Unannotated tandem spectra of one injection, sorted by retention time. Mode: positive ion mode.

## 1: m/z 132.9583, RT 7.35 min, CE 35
big peaks [above 20% of base peak]: 88.9365
mid-size peaks [5-20%]: 101.0562	105.0421
small peaks [below 5%]: 88.1077

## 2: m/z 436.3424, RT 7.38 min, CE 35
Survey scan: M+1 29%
big peaks [above 20% of base peak]: 391.0764
mid-size peaks [5-20%]: 390.3756

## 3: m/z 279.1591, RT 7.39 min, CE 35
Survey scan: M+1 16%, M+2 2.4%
big peaks [above 20% of base peak]: 148.9984	205.0495	237.7729
mid-size peaks [5-20%]: 166.9995	201.1924	255.7863	260.9407

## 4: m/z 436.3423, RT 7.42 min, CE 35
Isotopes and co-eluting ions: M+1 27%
big peaks [above 20% of base peak]: 390.9557

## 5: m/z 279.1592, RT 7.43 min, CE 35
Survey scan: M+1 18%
big peaks [above 20% of base peak]: 149.1029	204.8486	237.8720
mid-size peaks [5-20%]: 167.0647	201.0935	261.1081

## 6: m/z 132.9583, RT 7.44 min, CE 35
big peaks [above 20% of base peak]: 88.9457
mid-size peaks [5-20%]: 73.0915	100.9923	104.9989
small peaks [below 5%]: 88.0365

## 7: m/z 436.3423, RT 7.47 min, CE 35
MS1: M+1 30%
big peaks [above 20% of base peak]: 390.4579	391.1499

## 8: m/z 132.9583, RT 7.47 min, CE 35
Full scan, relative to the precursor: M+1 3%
big peaks [above 20% of base peak]: 88.9343
mid-size peaks [5-20%]: 101.0052	105.0241
small peaks [below 5%]: 86.9358

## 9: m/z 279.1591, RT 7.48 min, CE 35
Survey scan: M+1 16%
big peaks [above 20% of base peak]: 149.0608	204.8780	237.9890
mid-size peaks [5-20%]: 167.0405	201.0638	260.9280

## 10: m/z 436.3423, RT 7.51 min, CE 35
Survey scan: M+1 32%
big peaks [above 20% of base peak]: 390.9859

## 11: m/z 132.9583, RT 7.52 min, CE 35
big peaks [above 20% of base peak]: 88.8918
mid-size peaks [5-20%]: 73.0948	87.0052	101.0422	105.0645

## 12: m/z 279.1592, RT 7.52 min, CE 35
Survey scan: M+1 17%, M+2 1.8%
big peaks [above 20% of base peak]: 149.0353	204.9431	237.9634
mid-size peaks [5-20%]: 167.0561	201.2018	261.1339

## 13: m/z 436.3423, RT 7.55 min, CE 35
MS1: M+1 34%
big peaks [above 20% of base peak]: 390.9433

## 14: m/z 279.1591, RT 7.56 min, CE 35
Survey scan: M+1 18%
big peaks [above 20% of base peak]: 149.0296	204.9105	237.9418
mid-size peaks [5-20%]: 166.9502	201.1918	261.0423

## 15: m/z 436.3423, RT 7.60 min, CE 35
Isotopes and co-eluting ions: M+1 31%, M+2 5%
big peaks [above 20% of base peak]: 391.0060
mid-size peaks [5-20%]: 390.2558

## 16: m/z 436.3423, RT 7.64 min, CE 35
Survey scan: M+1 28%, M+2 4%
big peaks [above 20% of base peak]: 390.9298

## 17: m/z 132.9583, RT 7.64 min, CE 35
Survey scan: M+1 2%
big peaks [above 20% of base peak]: 88.9558
mid-size peaks [5-20%]: 73.0165	86.9103	101.0365	105.0120

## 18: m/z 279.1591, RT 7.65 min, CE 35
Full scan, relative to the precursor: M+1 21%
big peaks [above 20% of base peak]: 149.1135	204.9424	237.8610
mid-size peaks [5-20%]: 167.0670	201.1088	260.9280

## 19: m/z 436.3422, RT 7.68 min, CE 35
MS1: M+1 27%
big peaks [above 20% of base peak]: 390.9579

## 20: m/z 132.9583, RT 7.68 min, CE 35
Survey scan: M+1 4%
big peaks [above 20% of base peak]: 88.9520
mid-size peaks [5-20%]: 87.0491	101.0394	105.0771

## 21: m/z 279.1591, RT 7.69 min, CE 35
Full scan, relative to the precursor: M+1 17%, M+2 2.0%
big peaks [above 20% of base peak]: 149.1448	205.0119	237.9304
mid-size peaks [5-20%]: 167.1196	201.0697	261.0627

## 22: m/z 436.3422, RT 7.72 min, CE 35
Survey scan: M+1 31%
big peaks [above 20% of base peak]: 391.1669

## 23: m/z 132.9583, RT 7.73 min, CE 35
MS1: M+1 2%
big peaks [above 20% of base peak]: 88.9035	105.0676
mid-size peaks [5-20%]: 101.0512
small peaks [below 5%]: 87.0330

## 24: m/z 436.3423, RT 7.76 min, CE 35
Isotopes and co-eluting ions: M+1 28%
big peaks [above 20% of base peak]: 390.9123

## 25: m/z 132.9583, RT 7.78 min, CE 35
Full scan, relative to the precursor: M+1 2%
big peaks [above 20% of base peak]: 88.8742
mid-size peaks [5-20%]: 73.0723	87.0089	101.0934	105.0277

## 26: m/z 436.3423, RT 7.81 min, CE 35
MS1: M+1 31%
big peaks [above 20% of base peak]: 390.4506	391.1323

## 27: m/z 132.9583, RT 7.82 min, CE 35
big peaks [above 20% of base peak]: 89.0118
mid-size peaks [5-20%]: 73.0171	101.1290	105.0501
small peaks [below 5%]: 87.0008

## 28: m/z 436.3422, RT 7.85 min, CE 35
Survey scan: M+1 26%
big peaks [above 20% of base peak]: 390.9748

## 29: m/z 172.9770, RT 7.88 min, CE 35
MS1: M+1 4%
big peaks [above 20% of base peak]: 126.9204	132.0722	142.9887
mid-size peaks [5-20%]: 89.0613	128.0181	129.0077	130.9195	142.0665	143.9860	155.0143

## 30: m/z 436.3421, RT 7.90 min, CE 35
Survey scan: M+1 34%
big peaks [above 20% of base peak]: 390.9886

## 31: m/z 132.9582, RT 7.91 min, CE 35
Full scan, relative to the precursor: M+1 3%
big peaks [above 20% of base peak]: 88.9752	101.0333	105.0013
mid-size peaks [5-20%]: 86.9463	88.0291

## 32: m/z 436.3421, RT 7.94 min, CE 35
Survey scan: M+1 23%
big peaks [above 20% of base peak]: 391.1177

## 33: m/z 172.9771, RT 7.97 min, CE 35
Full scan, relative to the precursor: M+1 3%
big peaks [above 20% of base peak]: 126.9582	131.9994	142.0883	142.9589
mid-size peaks [5-20%]: 89.0460	127.9791	129.0318	131.0138	155.0045	164.0297

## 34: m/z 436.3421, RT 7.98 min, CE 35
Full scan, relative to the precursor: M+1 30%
big peaks [above 20% of base peak]: 390.3651	391.0483
mid-size peaks [5-20%]: 418.2087

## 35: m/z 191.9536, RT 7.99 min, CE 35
big peaks [above 20% of base peak]: 176.9335
mid-size peaks [5-20%]: 145.9227	151.0050

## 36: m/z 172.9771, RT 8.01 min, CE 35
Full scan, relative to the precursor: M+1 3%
big peaks [above 20% of base peak]: 127.0446	132.0479	141.9220	142.9108	155.0097
mid-size peaks [5-20%]: 89.0461	128.1120	131.0161	144.0128	164.0047

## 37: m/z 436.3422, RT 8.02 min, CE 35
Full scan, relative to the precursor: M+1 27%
big peaks [above 20% of base peak]: 391.0136

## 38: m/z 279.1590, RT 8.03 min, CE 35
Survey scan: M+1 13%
big peaks [above 20% of base peak]: 149.0684	204.9994	238.0260	260.8724
mid-size peaks [5-20%]: 166.9649	201.1045
small peaks [below 5%]: 233.1495

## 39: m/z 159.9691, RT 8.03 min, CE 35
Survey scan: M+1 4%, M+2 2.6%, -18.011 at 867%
big peaks [above 20% of base peak]: 116.0149	142.0328
mid-size peaks [5-20%]: 98.0461
small peaks [below 5%]: 129.8892

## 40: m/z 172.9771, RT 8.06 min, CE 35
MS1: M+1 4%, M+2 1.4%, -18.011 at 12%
big peaks [above 20% of base peak]: 126.9961	132.0638	143.0302
mid-size peaks [5-20%]: 129.0100	154.9977
small peaks [below 5%]: 131.1669

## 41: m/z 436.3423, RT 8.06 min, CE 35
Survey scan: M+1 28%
big peaks [above 20% of base peak]: 390.9944
mid-size peaks [5-20%]: 390.2007

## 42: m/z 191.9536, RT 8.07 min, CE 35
big peaks [above 20% of base peak]: 176.9968
mid-size peaks [5-20%]: 145.9812	151.0284

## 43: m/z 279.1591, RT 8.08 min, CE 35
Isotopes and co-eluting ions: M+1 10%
big peaks [above 20% of base peak]: 149.1451	205.0288	237.7641
mid-size peaks [5-20%]: 167.0750	201.1088	260.9552

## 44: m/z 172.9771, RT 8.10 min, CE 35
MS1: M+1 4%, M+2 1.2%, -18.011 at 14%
big peaks [above 20% of base peak]: 127.0385	132.0936	142.9397
mid-size peaks [5-20%]: 129.0052	145.1259	155.0818

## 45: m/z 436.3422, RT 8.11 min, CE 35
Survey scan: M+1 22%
big peaks [above 20% of base peak]: 391.0771
mid-size peaks [5-20%]: 390.3582

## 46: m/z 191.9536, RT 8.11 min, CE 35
big peaks [above 20% of base peak]: 176.9283
mid-size peaks [5-20%]: 146.0253	151.0236

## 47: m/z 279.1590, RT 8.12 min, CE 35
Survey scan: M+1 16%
big peaks [above 20% of base peak]: 149.0544	204.8940	237.8386
mid-size peaks [5-20%]: 167.0999	201.1193	260.7103

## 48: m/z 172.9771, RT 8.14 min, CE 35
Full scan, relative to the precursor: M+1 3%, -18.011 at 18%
big peaks [above 20% of base peak]: 127.0010	132.0608	142.9834
mid-size peaks [5-20%]: 128.9363	145.0349	155.0168

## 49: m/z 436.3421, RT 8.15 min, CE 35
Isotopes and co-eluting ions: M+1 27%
big peaks [above 20% of base peak]: 391.0553
mid-size peaks [5-20%]: 390.4032

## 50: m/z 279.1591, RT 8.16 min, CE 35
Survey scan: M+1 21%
big peaks [above 20% of base peak]: 149.1606	204.9710	237.8699	260.7939
mid-size peaks [5-20%]: 167.0078	201.1109	233.0190
small peaks [below 5%]: 221.1759	255.7836	264.0049

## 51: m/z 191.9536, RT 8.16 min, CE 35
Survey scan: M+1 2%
big peaks [above 20% of base peak]: 176.9133
mid-size peaks [5-20%]: 146.0093	151.0728

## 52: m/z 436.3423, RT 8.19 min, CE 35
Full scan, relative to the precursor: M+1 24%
big peaks [above 20% of base peak]: 391.1814
small peaks [below 5%]: 149.0144

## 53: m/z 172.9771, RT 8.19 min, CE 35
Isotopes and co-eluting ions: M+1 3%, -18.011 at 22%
big peaks [above 20% of base peak]: 126.9489	132.0623	142.9347
mid-size peaks [5-20%]: 131.1508	145.1528	155.0262
small peaks [below 5%]: 129.0103

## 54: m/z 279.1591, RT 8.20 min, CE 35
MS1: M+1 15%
big peaks [above 20% of base peak]: 149.1490	204.9481	237.9655	261.0350
mid-size peaks [5-20%]: 167.0446	201.2042
small peaks [below 5%]: 232.8587

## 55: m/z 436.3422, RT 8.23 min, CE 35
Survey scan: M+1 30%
big peaks [above 20% of base peak]: 390.9430
small peaks [below 5%]: 417.9360

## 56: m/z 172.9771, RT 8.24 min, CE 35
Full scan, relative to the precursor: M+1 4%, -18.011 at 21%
big peaks [above 20% of base peak]: 126.9299	132.0673	142.9747
mid-size peaks [5-20%]: 128.9691	145.1325	155.0020

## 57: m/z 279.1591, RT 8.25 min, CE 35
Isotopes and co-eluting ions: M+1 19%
big peaks [above 20% of base peak]: 204.8661	238.0484
mid-size peaks [5-20%]: 149.0791	167.0985	201.1419	260.9899

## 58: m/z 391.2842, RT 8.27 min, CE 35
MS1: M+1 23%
big peaks [above 20% of base peak]: 149.0161	167.0616	278.9369

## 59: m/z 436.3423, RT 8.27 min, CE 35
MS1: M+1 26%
big peaks [above 20% of base peak]: 391.1027
mid-size peaks [5-20%]: 390.3607
small peaks [below 5%]: 394.8750

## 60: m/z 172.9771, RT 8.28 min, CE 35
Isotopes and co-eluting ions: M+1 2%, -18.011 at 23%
big peaks [above 20% of base peak]: 127.0282	132.0888	142.9111
mid-size peaks [5-20%]: 128.9887	145.1183	155.0653

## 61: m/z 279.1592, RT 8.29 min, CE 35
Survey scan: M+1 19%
big peaks [above 20% of base peak]: 149.1107	167.1164	205.0902	237.9015	261.0006
mid-size peaks [5-20%]: 201.2076	233.0826	255.7690
small peaks [below 5%]: 233.9509

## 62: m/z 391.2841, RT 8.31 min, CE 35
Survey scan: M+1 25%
big peaks [above 20% of base peak]: 149.0802	279.0791
mid-size peaks [5-20%]: 150.1179	167.0840

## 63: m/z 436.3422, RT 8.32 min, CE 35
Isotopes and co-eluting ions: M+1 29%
big peaks [above 20% of base peak]: 391.1625
mid-size peaks [5-20%]: 390.4122

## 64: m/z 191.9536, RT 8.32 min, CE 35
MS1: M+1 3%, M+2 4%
big peaks [above 20% of base peak]: 176.9548
mid-size peaks [5-20%]: 145.9878	150.9789

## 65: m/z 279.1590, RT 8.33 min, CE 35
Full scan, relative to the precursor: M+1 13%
big peaks [above 20% of base peak]: 149.0352	204.8925	237.9191
mid-size peaks [5-20%]: 167.1209	201.0955	260.8199
small peaks [below 5%]: 233.1012

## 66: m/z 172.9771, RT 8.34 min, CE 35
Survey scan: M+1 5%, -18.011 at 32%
big peaks [above 20% of base peak]: 127.0044	132.0191	143.0158	154.9216
mid-size peaks [5-20%]: 114.8761	129.0066	145.0810

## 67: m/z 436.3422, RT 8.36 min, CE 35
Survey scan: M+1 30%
big peaks [above 20% of base peak]: 391.0251
mid-size peaks [5-20%]: 390.3703

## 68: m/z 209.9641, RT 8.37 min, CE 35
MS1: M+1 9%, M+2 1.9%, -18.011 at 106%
big peaks [above 20% of base peak]: 191.8856	194.0017
mid-size peaks [5-20%]: 169.0508	187.0174
small peaks [below 5%]: 193.0497

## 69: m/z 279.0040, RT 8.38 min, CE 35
big peaks [above 20% of base peak]: 149.0697	205.0285	237.7933	261.1660
mid-size peaks [5-20%]: 166.9720	201.0992	255.7332

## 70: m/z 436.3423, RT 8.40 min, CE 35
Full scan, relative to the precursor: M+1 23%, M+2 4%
big peaks [above 20% of base peak]: 391.1161

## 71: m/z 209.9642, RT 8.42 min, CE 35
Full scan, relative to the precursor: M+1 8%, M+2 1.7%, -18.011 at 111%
big peaks [above 20% of base peak]: 191.8997	194.0177
mid-size peaks [5-20%]: 169.1265	193.0765
small peaks [below 5%]: 187.1616

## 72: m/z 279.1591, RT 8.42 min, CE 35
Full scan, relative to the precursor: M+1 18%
big peaks [above 20% of base peak]: 149.0974	204.8921	237.8755
mid-size peaks [5-20%]: 167.1496	201.0778	261.1683

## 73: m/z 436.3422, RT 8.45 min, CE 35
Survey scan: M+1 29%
big peaks [above 20% of base peak]: 391.0263

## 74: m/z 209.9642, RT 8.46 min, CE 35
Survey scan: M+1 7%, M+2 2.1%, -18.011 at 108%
big peaks [above 20% of base peak]: 191.8593	194.0195
mid-size peaks [5-20%]: 168.8582	187.0119	193.0264

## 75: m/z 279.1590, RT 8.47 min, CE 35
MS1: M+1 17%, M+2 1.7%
big peaks [above 20% of base peak]: 149.0424	204.8680	237.9959
mid-size peaks [5-20%]: 167.0361	201.1598	237.2075	261.2405
small peaks [below 5%]: 221.1872

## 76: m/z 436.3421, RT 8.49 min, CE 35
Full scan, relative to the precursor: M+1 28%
big peaks [above 20% of base peak]: 390.9973

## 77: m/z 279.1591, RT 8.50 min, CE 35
big peaks [above 20% of base peak]: 149.1127	204.8188	237.9567
mid-size peaks [5-20%]: 166.9741	201.0059	261.0417

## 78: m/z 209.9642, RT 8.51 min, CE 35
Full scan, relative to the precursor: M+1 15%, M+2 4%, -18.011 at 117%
big peaks [above 20% of base peak]: 191.9038	194.1117
mid-size peaks [5-20%]: 168.9196
small peaks [below 5%]: 192.9603

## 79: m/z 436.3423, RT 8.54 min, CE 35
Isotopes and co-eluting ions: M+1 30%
big peaks [above 20% of base peak]: 390.8873

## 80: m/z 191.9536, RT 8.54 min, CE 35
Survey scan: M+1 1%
big peaks [above 20% of base peak]: 177.0372
mid-size peaks [5-20%]: 145.9584
small peaks [below 5%]: 150.9428

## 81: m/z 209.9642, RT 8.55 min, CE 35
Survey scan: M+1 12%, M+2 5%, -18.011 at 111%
big peaks [above 20% of base peak]: 169.0084	191.8616	194.0715
mid-size peaks [5-20%]: 168.0791
small peaks [below 5%]: 193.0062

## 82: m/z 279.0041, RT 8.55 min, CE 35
big peaks [above 20% of base peak]: 149.0499	204.9069	237.8431
mid-size peaks [5-20%]: 167.0625	201.2014	260.7877

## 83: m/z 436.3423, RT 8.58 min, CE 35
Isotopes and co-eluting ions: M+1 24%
big peaks [above 20% of base peak]: 390.9721

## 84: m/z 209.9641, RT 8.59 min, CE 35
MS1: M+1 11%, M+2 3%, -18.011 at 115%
big peaks [above 20% of base peak]: 191.9292	194.1243
mid-size peaks [5-20%]: 168.1758	169.0512	186.9323
small peaks [below 5%]: 193.0861

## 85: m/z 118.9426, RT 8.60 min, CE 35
big peaks [above 20% of base peak]: 91.0677	100.9462
mid-size peaks [5-20%]: 60.0011	69.0862	110.0041

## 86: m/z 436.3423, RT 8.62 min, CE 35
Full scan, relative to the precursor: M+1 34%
big peaks [above 20% of base peak]: 390.9110

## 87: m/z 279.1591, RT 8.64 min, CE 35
big peaks [above 20% of base peak]: 149.0796	205.0655	237.8273	260.7203
mid-size peaks [5-20%]: 166.9768	201.1722
small peaks [below 5%]: 251.1041	263.9251

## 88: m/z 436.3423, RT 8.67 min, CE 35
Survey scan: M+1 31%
big peaks [above 20% of base peak]: 391.0052

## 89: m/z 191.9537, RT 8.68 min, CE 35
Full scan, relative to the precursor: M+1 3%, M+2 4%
big peaks [above 20% of base peak]: 176.9665
mid-size peaks [5-20%]: 145.9074

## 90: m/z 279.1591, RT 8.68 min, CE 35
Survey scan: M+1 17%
big peaks [above 20% of base peak]: 149.0873	204.9382	237.8574
mid-size peaks [5-20%]: 166.9586	201.1429	260.8827

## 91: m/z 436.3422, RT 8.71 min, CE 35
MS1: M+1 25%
big peaks [above 20% of base peak]: 390.9076

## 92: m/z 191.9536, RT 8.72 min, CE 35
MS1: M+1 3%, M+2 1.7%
big peaks [above 20% of base peak]: 176.9145
mid-size peaks [5-20%]: 145.9940
small peaks [below 5%]: 151.0167

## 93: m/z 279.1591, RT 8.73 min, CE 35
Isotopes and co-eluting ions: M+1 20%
big peaks [above 20% of base peak]: 149.0127	204.9152	237.9738
mid-size peaks [5-20%]: 167.0181	201.0925	261.1472
small peaks [below 5%]: 237.1786

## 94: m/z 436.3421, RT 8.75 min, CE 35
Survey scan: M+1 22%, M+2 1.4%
big peaks [above 20% of base peak]: 390.4106	391.1202
small peaks [below 5%]: 417.9077

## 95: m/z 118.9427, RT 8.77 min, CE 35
big peaks [above 20% of base peak]: 74.9812	101.0244
mid-size peaks [5-20%]: 60.0447	90.9968	110.0789

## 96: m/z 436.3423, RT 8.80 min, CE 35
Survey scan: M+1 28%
big peaks [above 20% of base peak]: 391.1441

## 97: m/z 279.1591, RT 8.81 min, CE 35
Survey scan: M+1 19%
big peaks [above 20% of base peak]: 149.1248	204.9007	237.9137	260.9641
mid-size peaks [5-20%]: 167.1016	201.1715

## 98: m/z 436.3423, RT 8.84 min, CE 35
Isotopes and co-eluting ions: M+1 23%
big peaks [above 20% of base peak]: 391.2074
small peaks [below 5%]: 417.9182

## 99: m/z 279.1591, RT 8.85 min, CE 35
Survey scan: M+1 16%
big peaks [above 20% of base peak]: 149.0267	204.8849	237.8815	261.0128
mid-size peaks [5-20%]: 167.1066	201.0245	255.2682	255.8925

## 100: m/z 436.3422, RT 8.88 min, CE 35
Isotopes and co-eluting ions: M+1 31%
big peaks [above 20% of base peak]: 390.3839	391.0583
small peaks [below 5%]: 148.9636

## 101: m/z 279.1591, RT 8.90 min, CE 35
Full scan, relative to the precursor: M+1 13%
big peaks [above 20% of base peak]: 204.8407	237.9266
mid-size peaks [5-20%]: 148.9901	166.9590	201.1695	261.0030
small peaks [below 5%]: 233.0169

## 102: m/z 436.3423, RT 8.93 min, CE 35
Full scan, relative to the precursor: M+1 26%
big peaks [above 20% of base peak]: 390.4739	391.1334

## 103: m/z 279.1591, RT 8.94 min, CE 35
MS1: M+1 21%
big peaks [above 20% of base peak]: 149.0189	204.9858	237.9542
mid-size peaks [5-20%]: 167.0480	201.0971	260.9812
small peaks [below 5%]: 237.1816

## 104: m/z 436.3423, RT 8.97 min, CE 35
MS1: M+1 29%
big peaks [above 20% of base peak]: 391.1087
mid-size peaks [5-20%]: 390.3872

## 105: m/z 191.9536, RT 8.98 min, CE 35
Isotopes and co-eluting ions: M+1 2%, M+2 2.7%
big peaks [above 20% of base peak]: 176.9411
mid-size peaks [5-20%]: 146.0170
small peaks [below 5%]: 151.0362

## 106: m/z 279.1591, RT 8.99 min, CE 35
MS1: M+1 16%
big peaks [above 20% of base peak]: 149.0614	204.8706	237.7443
mid-size peaks [5-20%]: 166.8799	201.1510	255.7174	261.0396

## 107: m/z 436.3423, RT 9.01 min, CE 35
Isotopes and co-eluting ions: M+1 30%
big peaks [above 20% of base peak]: 391.2083

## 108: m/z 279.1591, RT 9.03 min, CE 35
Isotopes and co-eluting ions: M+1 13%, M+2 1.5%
big peaks [above 20% of base peak]: 149.1131	204.8614	237.8404
mid-size peaks [5-20%]: 167.0910	201.1641	260.8807
small peaks [below 5%]: 233.1762	263.9903

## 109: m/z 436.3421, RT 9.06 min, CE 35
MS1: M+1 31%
big peaks [above 20% of base peak]: 390.9977
mid-size peaks [5-20%]: 390.2357

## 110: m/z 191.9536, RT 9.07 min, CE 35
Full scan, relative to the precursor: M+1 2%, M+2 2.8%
big peaks [above 20% of base peak]: 177.0285
mid-size peaks [5-20%]: 145.9820

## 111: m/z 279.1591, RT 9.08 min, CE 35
big peaks [above 20% of base peak]: 149.1143	204.9059	237.8822
mid-size peaks [5-20%]: 201.0556	261.1001

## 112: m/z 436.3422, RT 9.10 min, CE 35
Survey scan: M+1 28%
big peaks [above 20% of base peak]: 391.0878
mid-size peaks [5-20%]: 390.3444

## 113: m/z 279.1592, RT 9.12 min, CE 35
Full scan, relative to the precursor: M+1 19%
big peaks [above 20% of base peak]: 149.0653	204.8483	237.9382
mid-size peaks [5-20%]: 167.0724	201.1535	260.9448

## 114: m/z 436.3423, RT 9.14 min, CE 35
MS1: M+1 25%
big peaks [above 20% of base peak]: 390.9048

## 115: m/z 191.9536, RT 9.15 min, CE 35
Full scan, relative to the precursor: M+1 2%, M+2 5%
big peaks [above 20% of base peak]: 177.0053
mid-size peaks [5-20%]: 145.9454
small peaks [below 5%]: 150.8542

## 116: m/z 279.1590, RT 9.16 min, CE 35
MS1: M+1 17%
big peaks [above 20% of base peak]: 149.1157	204.9315	237.8845
mid-size peaks [5-20%]: 167.0367	201.1325	255.7639	261.0453
small peaks [below 5%]: 232.9771

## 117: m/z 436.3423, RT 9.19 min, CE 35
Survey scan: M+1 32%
big peaks [above 20% of base peak]: 391.1101
mid-size peaks [5-20%]: 390.2420

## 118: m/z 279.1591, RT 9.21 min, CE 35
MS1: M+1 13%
big peaks [above 20% of base peak]: 149.1247	204.7994	237.9745
mid-size peaks [5-20%]: 167.0191	201.0253	237.2977	261.0752
small peaks [below 5%]: 233.0593

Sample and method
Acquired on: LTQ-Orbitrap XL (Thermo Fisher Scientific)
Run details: blank injection
Dataset: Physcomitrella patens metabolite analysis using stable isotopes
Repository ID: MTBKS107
